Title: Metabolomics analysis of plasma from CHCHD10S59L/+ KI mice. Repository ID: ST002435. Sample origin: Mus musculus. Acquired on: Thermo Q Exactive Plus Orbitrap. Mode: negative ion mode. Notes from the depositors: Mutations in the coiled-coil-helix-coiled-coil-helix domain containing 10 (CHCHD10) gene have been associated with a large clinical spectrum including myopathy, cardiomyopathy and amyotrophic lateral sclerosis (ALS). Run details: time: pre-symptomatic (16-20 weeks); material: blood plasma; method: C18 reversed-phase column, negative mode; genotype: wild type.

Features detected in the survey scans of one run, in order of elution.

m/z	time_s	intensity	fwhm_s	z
250.034	406	3.2e5	3	-
123.031	406	1.8e5	3	-
90.932	408	2.1e5	26	-
127.039	411	4.3e5	4	1
83.049	412	1.3e5	5	-
199.061	412	1.1e5	8	-
216.981	413	3.0e5	9	-
244.119	414	4.2e5	5	1
226.108	415	1.2e5	5	-
279.102	415	1.1e5	4	-
293.115	417	2.8e5	3	-
146.960	418	3.3e5	23	-
251.114	418	2.5e5	8	-
118.926	419	3.0e5	19	-
143.070	419	1.3e5	4	-
118.932	419	1.1e5	5	-
117.018	420	2.2e5	15	-
158.081	421	2.1e5	4	-
117.018	421	2.2e5	6	-
146.960	422	3.2e5	7	-
188.986	422	1.5e5	8	-
157.050	424	1.4e5	7	-
311.125	424	1.2e5	3	1
134.874	426	2.6e5	215	-
425.103	426	6.9e5	4	1
447.085	426	1.2e5	3	1
246.039	426	6.8e5	4	1
134.060	426	4.2e5	4	1
122.893	427	3.3e5	69	-
236.010	427	1.1e5	4	-
146.960	428	3.0e5	3	-
118.926	428	2.9e5	3	-
117.018	428	2.5e5	3	-
180.861	428	1.6e5	196	-
113.023	429	2.5e5	73	-
117.018	430	2.0e5	1	-
261.008	431	2.5e5	6	-
146.960	431	3.4e5	5	-
118.926	433	3.0e5	5	-
146.960	435	3.3e5	7	-
226.108	436	1.3e5	5	-
244.119	436	3.3e5	6	1
365.885	436	1.3e5	281	-
118.926	436	3.0e5	5	-
314.173	437	1.3e5	3	1
201.076	437	4.3e5	12	1
180.033	437	4.0e5	10	-
331.141	438	1.2e5	7	-
363.027	438	1.6e5	4	-
111.080	438	1.4e5	3	-
308.073	438	1.2e5	3	-
136.871	439	3.4e5	221	-
203.092	439	3.3e5	4	1
317.021	439	1.1e5	4	-
118.926	441	3.1e5	5	-
178.977	441	1.8e5	326	-
301.093	443	1.7e5	3	-
131.070	443	1.8e5	4	-
118.926	445	3.1e5	13	-
201.889	446	1.2e5	56	-
146.960	447	3.5e5	9	-
170.082	449	3.1e5	4	1
230.997	449	4.0e5	6	-
246.992	450	1.1e5	6	-
317.092	450	2.2e5	7	1
203.056	452	1.9e5	21	-
146.960	452	3.4e5	2	-
303.989	452	1.3e5	20	-
243.135	453	2.2e5	4	1
202.108	453	1.6e5	3	-
202.018	453	1.1e5	5	-
115.075	453	1.3e5	25	-
285.135	456	1.7e5	7	1
420.029	456	1.1e5	7	1
99.008	457	1.2e5	19	-
247.073	457	1.2e5	5	-
321.112	457	1.2e5	7	-
331.141	457	2.7e5	6	1
146.960	458	3.4e5	6	-
118.926	458	3.1e5	6	-
249.036	458	1.1e5	17	-
143.070	459	1.2e5	11	-
103.039	460	1.9e5	125	-
97.065	461	1.3e5	24	-
295.140	461	3.2e5	4	1
196.061	461	1.2e5	7	-
216.124	462	1.4e5	3	-
117.018	462	2.3e5	34	-
190.050	462	1.3e5	4	-
181.048	462	5.2e5	22	-
235.072	462	4.0e5	4	1
146.960	463	3.7e5	4	-
188.092	465	1.2e5	6	-
327.073	465	2.9e5	4	1
230.103	465	1.1e5	11	-
102.956	466	3.3e5	108	-
186.113	466	4.2e5	18	-
146.960	466	4.0e5	10	-
192.066	466	3.4e5	4	-
308.082	467	1.3e5	4	-
233.103	468	2.5e5	9	-
171.066	469	1.7e5	12	-
222.026	470	2.0e5	4	-
212.093	470	1.5e5	5	-
291.884	470	1.2e5	247	-
118.926	472	3.2e5	9	-
412.175	472	2.8e5	3	1
61.987	473	3.2e5	125	-
226.070	473	2.2e5	3	-
172.991	474	2.6e5	8	-
165.019	475	2.7e5	43	-
132.867	475	4.1e5	126	-
290.035	476	5.6e5	4	1
226.108	476	2.2e5	3	1
118.926	476	3.1e5	2	-
203.092	477	3.7e5	9	-
118.926	479	2.7e5	2	-
260.151	480	1.7e5	3	-
131.070	480	7.4e5	13	-
118.932	480	1.1e5	12	-
213.077	481	2.5e5	10	1
190.050	481	1.7e5	3	-
224.185	481	1.3e5	39	-
146.960	482	3.9e5	11	-
185.081	482	3.6e5	10	1
233.103	482	3.7e5	6	-
287.162	484	5.0e5	3	-
118.926	484	3.1e5	5	-
383.160	484	1.3e5	4	-
118.932	484	1.2e5	5	-
290.173	485	6.0e5	5	1
223.181	485	7.6e5	62	-
280.144	485	1.9e5	5	-
118.926	485	3.0e5	2	-
276.157	485	1.5e5	5	-
187.051	486	2.6e5	3	1
273.128	486	1.3e5	3	-
90.932	487	2.2e5	103	-
226.070	487	3.8e5	4	1
117.018	487	2.3e5	26	-
149.024	487	1.7e5	7	-
169.086	489	1.2e5	7	-
117.918	489	3.4e5	27	-
212.002	489	3.6e5	9	1
118.926	490	3.1e5	9	-
146.960	490	4.0e5	8	-
215.092	491	2.5e5	10	1
361.118	491	1.9e5	4	1
287.125	492	1.9e5	4	-
173.926	492	2.4e5	182	-
216.124	493	6.4e5	5	1
219.951	493	1.5e5	68	-
255.088	493	5.3e5	5	-
118.932	493	1.1e5	3	-
339.166	494	2.7e5	4	1
228.124	495	1.2e5	4	-
146.960	496	4.3e5	5	-
282.990	496	2.2e5	6	-
113.023	496	2.3e5	7	-
262.011	496	1.9e5	5	-
214.108	497	3.5e5	3	1
99.007	497	1.2e5	3	-
117.918	498	3.5e5	7	-
319.104	499	1.1e5	5	-
146.960	499	4.1e5	3	-
192.928	500	2.1e5	239	-
146.960	500	4.1e5	2	-
241.119	502	4.6e5	3	-
319.140	502	2.1e5	3	-
198.113	502	2.1e5	3	-
217.108	502	1.5e5	6	-
385.102	502	1.5e5	3	1
178.948	502	1.3e5	80	-
235.020	502	1.1e5	32	-
117.918	503	3.8e5	1	-
118.926	503	3.1e5	6	-
177.956	503	2.5e5	133	-
371.902	503	1.6e5	55	-
218.982	503	1.3e5	177	-
378.919	503	1.2e5	28	-
398.102	503	4.0e5	4	1
142.086	503	1.1e5	17	-
117.918	504	3.6e5	2	-
129.055	504	7.8e5	6	1
118.926	504	3.2e5	2	-
166.924	504	1.3e5	79	-
104.927	504	1.5e5	75	-
138.019	506	4.4e5	4	-
132.922	506	3.8e5	118	-
186.077	506	1.4e5	15	-
227.092	506	1.5e5	7	-
818.855	507	3.0e5	4	2
215.092	507	4.3e5	5	1
396.124	507	1.1e5	3	-
211.918	508	2.0e5	150	-
160.976	508	2.7e5	56	-
118.932	508	1.1e5	11	-
118.926	509	2.9e5	3	-
287.114	509	1.2e5	6	-
215.103	509	2.5e5	6	1
